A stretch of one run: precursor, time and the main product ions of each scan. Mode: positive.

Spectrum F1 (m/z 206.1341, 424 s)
188.131 100

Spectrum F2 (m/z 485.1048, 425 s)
485.112 100
373.093 7
467.453 4
228.114 4
301.054 4
225.054 4
347.188 4
227.106 3
310.277 3
427.213 3
359.221 3
465.386 3
290.783 3
321.742 3
226.103 3
441.708 2
267.997 2
482.323 2
392.889 1
223.055 1
262.060 1
315.847 1

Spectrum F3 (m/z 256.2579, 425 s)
256.260 100
172.953 13
102.090 10
159.121 9
169.027 7
228.225 6

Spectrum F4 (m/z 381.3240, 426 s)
196.858 100
338.005 86
363.319 78
210.910 64
191.028 54
354.880 54
364.321 54
367.268 52
238.895 45
192.091 32

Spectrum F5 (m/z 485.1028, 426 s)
169.014 100
462.090 89
196.869 86
383.109 85
389.767 65
149.045 63
228.114 60
303.071 59
438.990 59
482.817 58
444.799 52
329.879 43
462.879 17

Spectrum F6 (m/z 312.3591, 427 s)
312.360 100
84.973 24
293.279 19
190.095 15
125.138 15
275.268 13
310.313 10

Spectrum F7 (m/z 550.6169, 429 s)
526.982 100
527.985 99
215.145 85
528.496 79
186.122 55
538.505 50
539.998 45
528.975 44
365.051 42
140.063 41
468.818 38
114.134 37
528.068 37
346.032 36
471.990 34
254.827 34
250.250 33
541.477 32
371.216 32
532.745 31
548.385 31
140.089 31
158.985 31
493.273 31
156.986 30
219.093 30
526.509 30
332.853 30

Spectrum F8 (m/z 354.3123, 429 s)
354.314 100
331.301 40
332.301 25
313.296 17
228.115 17
314.295 12
217.202 9
142.025 8
349.314 8
277.073 7
337.272 6
257.238 6
297.231 6
103.052 6
118.029 6
216.932 5
225.089 5
267.250 5
111.060 4
149.116 4
352.367 3
352.241 3
295.277 3
351.166 2

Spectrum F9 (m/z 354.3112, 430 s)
331.304 100
332.302 18
101.039 15
280.045 9
117.069 9
333.302 9
154.100 8
141.107 8
338.329 7
99.060 6
349.316 6
295.266 6
309.145 6
350.333 6
147.081 5
277.216 5
285.245 5
156.100 4
304.269 4

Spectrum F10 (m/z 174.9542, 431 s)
133.929 100
151.955 25
156.095 22

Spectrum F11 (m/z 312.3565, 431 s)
312.361 100
250.804 30
256.831 27
310.310 25
169.188 25
270.980 18
309.127 14
269.163 12

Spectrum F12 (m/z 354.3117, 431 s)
354.316 100
331.301 53
313.286 20
295.261 12
332.291 10
352.355 9
131.089 8
129.093 8
101.041 7
142.003 7
333.295 7
128.100 7
336.316 6
349.313 6
132.082 6
113.074 6
75.022 6
99.063 6
313.681 5
162.899 5
228.118 5
210.816 5
97.042 5
147.081 5
332.378 5
319.183 4
148.067 3
312.202 2

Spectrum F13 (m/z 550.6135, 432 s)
531.934 100
539.486 64
283.202 62
107.053 50
434.969 50
316.770 42
493.366 39
473.844 35
445.007 34
203.065 30

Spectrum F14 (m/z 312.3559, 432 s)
312.359 100
237.849 14

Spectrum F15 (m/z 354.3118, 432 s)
331.301 100
313.288 39
332.302 19
335.286 15
205.199 14
217.155 11
113.076 11
303.266 11
295.292 11
349.300 11
338.340 10
288.051 10
127.096 10
228.109 10
315.857 10
320.021 9
314.280 9
117.069 9
203.174 9
101.042 8
333.292 7
331.358 4

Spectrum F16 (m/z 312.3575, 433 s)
312.361 100
257.225 15
227.865 14
310.303 10
276.123 10
253.130 9
267.876 9
298.159 9
228.122 3

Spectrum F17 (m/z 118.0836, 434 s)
118.085 100
94.937 14
96.646 3

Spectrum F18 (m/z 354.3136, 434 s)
354.316 100
331.303 83
332.302 48
313.287 24
226.102 22
333.303 17
97.098 15
314.288 15
111.059 13
228.124 12
329.918 11
97.045 10
243.208 10
147.116 10
349.306 10
337.246 9
283.241 9
99.061 9
101.010 8
144.086 8
175.113 8
323.306 8
295.270 7
129.082 7
313.323 6
267.252 6
135.084 5

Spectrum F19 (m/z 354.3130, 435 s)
331.302 100
313.288 58
314.288 30
332.303 19
101.040 16
131.085 15
107.964 15
331.202 13
333.311 13
321.071 12
75.023 12
225.197 11
327.952 11
127.095 10
279.882 10
295.273 9
313.331 9
133.088 9
293.246 8
294.881 7
99.057 7
279.091 7
320.021 7
302.884 6
113.081 6
114.083 5
135.081 3

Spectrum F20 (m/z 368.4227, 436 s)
368.418 100
312.797 17
307.246 17
285.940 14
271.229 13
366.385 12
173.027 11
344.980 9
139.975 7
250.799 6

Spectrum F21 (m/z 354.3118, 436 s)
331.300 100
354.314 99
113.077 23
349.307 21
313.300 18
352.351 14
115.056 13
332.298 13
99.059 11
314.292 11
129.072 9
160.974 9
320.021 9
215.184 9
126.081 8
234.865 6
336.316 6
227.217 6
296.272 6
325.053 5
331.694 2

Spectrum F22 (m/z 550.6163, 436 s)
541.985 100
526.997 98
540.069 79
252.800 76
353.271 76
228.143 67
334.068 58
229.918 54
287.135 52
296.322 46
547.808 38
237.109 35
320.763 29
287.020 24

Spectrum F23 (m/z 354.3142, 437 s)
354.317 100
331.298 75
332.305 53
313.287 21
320.007 10
94.071 10
79.020 9
147.083 9
333.298 9
346.313 9
99.063 8
315.281 8
139.084 8
201.156 8
228.123 7
352.210 7
213.128 7
310.335 6
253.229 6
340.073 6
113.077 6
349.286 5
297.129 5
331.885 5
314.292 5
155.118 4
332.343 3

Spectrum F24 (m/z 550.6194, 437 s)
550.626 100
528.994 15
134.113 12
236.891 10
325.235 10
391.040 9
298.327 8
502.768 7
543.971 6
549.050 6
258.015 6
489.459 6
472.805 6
508.699 5
434.686 4
511.062 4
463.336 2

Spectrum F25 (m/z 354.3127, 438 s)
354.318 100
331.298 65
332.304 45
313.288 17
149.094 10
117.072 10
333.110 8
82.941 7
183.150 7
295.270 7
247.210 6
218.915 6
185.950 6
331.407 6
75.026 6
129.074 5
296.295 5
101.041 5
333.290 5
352.249 4
331.824 3
297.354 1

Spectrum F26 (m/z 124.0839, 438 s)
124.086 100
115.962 5

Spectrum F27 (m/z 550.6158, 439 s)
413.182 100
366.863 81
463.740 75
228.115 73
379.277 71
198.855 62
398.944 59
451.876 55
548.617 53
410.708 52
488.706 50
234.017 47
466.846 46
282.055 45
388.726 43
418.260 43
536.985 37
509.985 33
431.955 16

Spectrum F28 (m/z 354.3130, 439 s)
354.316 100
331.299 75
332.298 19
313.299 18
336.301 8
147.082 6
77.002 6
99.064 6
349.334 6
154.126 6
129.079 5
149.095 5
331.379 5
295.273 5
301.022 5
314.287 4
182.133 4
332.352 4
333.304 3
296.279 3
143.118 3
286.260 2
315.293 2
352.656 2
338.897 2

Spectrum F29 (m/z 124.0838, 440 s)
124.086 100
98.075 6
115.960 6
113.961 4
113.984 1

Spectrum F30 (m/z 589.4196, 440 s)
320.036 100
217.041 99
304.214 94
480.779 67
439.943 66
553.140 51
586.831 51
381.276 32
419.691 31

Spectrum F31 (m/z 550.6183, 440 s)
550.625 100
526.998 11
228.118 10
467.275 10
476.659 9
170.928 8
256.815 8
298.337 8
320.905 8
537.992 7
359.991 7
441.783 7
547.419 4
117.956 3

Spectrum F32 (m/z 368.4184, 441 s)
368.423 100
169.192 4
240.194 4
256.998 4
366.392 4
239.133 4
305.732 4
190.024 3
346.093 3
277.035 3
171.988 1

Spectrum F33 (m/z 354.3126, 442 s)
354.317 100
331.301 48
332.301 20
113.077 11
117.067 10
142.068 8
314.289 8
293.131 7
103.054 7
315.277 7
313.290 6
228.128 6
99.060 6
129.072 6
216.966 6
296.280 6
333.313 6
97.045 6
103.071 5
101.041 5
80.945 5
333.286 5
350.284 5
149.090 5
313.344 5
295.274 4
234.145 4
349.301 4

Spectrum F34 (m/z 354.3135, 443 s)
354.317 100
332.304 26
331.293 20
313.284 14
147.080 11
314.288 9
295.286 9
162.905 7
228.114 7
189.936 6
333.309 6
224.187 5
331.364 5
297.278 5
96.012 5
311.129 5
291.064 5
196.861 5
337.281 5
332.259 4
217.208 4
349.300 4
337.099 4
267.208 4
216.923 3
336.309 3
339.290 3
314.190 2

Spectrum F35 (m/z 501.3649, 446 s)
429.810 100
295.999 99
413.933 85
421.792 72
499.218 72
499.372 68
373.287 56
479.401 55

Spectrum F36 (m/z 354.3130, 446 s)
331.301 100
354.317 100
332.304 18
313.287 16
336.306 12
147.088 10
127.092 9
97.042 8
153.091 8
98.104 7
135.084 7
130.067 6
274.912 6
333.292 6
75.025 6
314.292 6
296.280 6
97.097 5
317.857 5
239.211 5
313.325 5
113.074 5
121.067 5
169.122 5
99.058 5
131.083 5
101.042 5
129.073 5

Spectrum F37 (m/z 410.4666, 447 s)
410.472 100
208.098 12
391.328 11
392.340 11
268.220 9
237.144 9
346.844 7
407.005 6
239.868 5
329.065 3
380.825 3
369.081 2

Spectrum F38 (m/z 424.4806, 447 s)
424.483 100
196.036 33
220.098 22
161.126 20
422.459 19
228.114 19
266.848 19
377.182 17
368.801 12
409.304 9
421.293 6
283.111 5

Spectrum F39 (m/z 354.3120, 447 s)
354.317 100
331.302 48
332.299 27
313.286 16
77.006 10
333.324 8
97.047 7
113.075 7
314.294 7
149.093 7
313.360 6
283.251 5
209.950 5
111.114 5
258.220 4
101.037 4
316.004 4
313.316 4
89.040 4
147.080 4
250.131 4
315.285 4
275.010 3
174.136 3
349.303 3
300.029 2
335.656 1
336.375 1

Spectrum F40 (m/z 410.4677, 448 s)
410.469 100
82.943 13
214.258 13
343.986 13
167.919 12
195.117 12
201.869 11
240.958 9
387.101 9
353.293 8
408.230 6
346.962 6
228.121 6
184.028 2

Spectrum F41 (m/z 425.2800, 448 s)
425.278 100
228.264 86
258.189 51
206.134 34
242.271 33
229.140 32
423.316 32
256.821 31
263.868 31
421.508 21

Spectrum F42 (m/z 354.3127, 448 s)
331.299 100
313.295 29
99.060 16
117.070 15
147.087 13
332.310 11
111.112 11
101.037 10
350.311 10
336.314 8
206.123 8
89.041 8
139.145 8
228.119 8
348.111 7
141.090 7
314.293 7
288.989 7
254.293 6
310.315 6
268.160 6
131.076 5
349.324 5
349.309 4
230.196 4
313.340 3
333.303 3

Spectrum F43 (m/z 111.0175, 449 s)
111.017 100
87.999 47
100.011 38
98.960 36

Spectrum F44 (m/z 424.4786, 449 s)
424.482 100
347.119 10
226.102 9
367.008 8
297.788 8
288.941 7
307.879 7
265.137 7
80.948 7
242.277 7
403.169 4

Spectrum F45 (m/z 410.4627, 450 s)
410.467 100
340.179 14
274.871 13
287.798 11
408.701 11
299.344 10
350.799 10
388.862 9

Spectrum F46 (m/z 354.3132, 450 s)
354.316 100
331.302 42
129.070 15
332.298 15
313.290 14
293.261 8
296.278 7
101.038 7
111.109 6
113.074 6
140.083 6
314.293 5
99.063 5
145.101 5
77.001 5
216.177 4
336.316 4
139.143 4
336.275 4
295.285 4
97.043 4
222.856 4
147.084 4
162.901 4
315.288 3
119.046 3
89.041 3
228.119 3

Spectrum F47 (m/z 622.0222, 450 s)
622.022 100
540.004 14
380.773 13
437.089 12
173.078 11
464.924 11
232.915 10
291.219 10
286.786 10
387.201 9
281.953 9
583.647 9
269.933 8
555.960 8
539.547 8
267.775 8
506.789 7
293.833 7
477.985 7
341.314 7
336.941 6
232.978 6
573.711 4
352.938 4
587.435 3

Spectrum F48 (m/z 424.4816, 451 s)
424.482 100
228.115 17
153.078 10
346.828 10
242.279 9
366.244 9
380.979 8
265.138 8
133.086 8
407.327 7
337.242 7
316.140 5
287.118 5
304.982 5
341.209 5
338.986 4
287.028 2
228.970 1

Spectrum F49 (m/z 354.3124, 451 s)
354.314 100
331.299 80
313.293 28
332.306 18
129.073 15
295.276 14
77.004 12
117.076 12
289.285 11
331.360 11
96.012 8
131.092 8
167.917 7
135.078 7
130.069 7
113.078 6
333.303 6
350.326 6
284.252 6
296.287 6
339.337 6
239.228 5
293.770 5
294.737 4
101.038 4
315.287 4
331.263 3
261.223 3

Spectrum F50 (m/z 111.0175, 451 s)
111.020 100
97.008 49

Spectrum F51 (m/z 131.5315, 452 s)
100.010 100
111.015 92
121.965 89
124.963 55

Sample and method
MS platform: maXis
Study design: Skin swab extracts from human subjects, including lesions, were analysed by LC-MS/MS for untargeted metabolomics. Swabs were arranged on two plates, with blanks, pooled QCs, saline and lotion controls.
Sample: run type: blank
Title: skin swabs
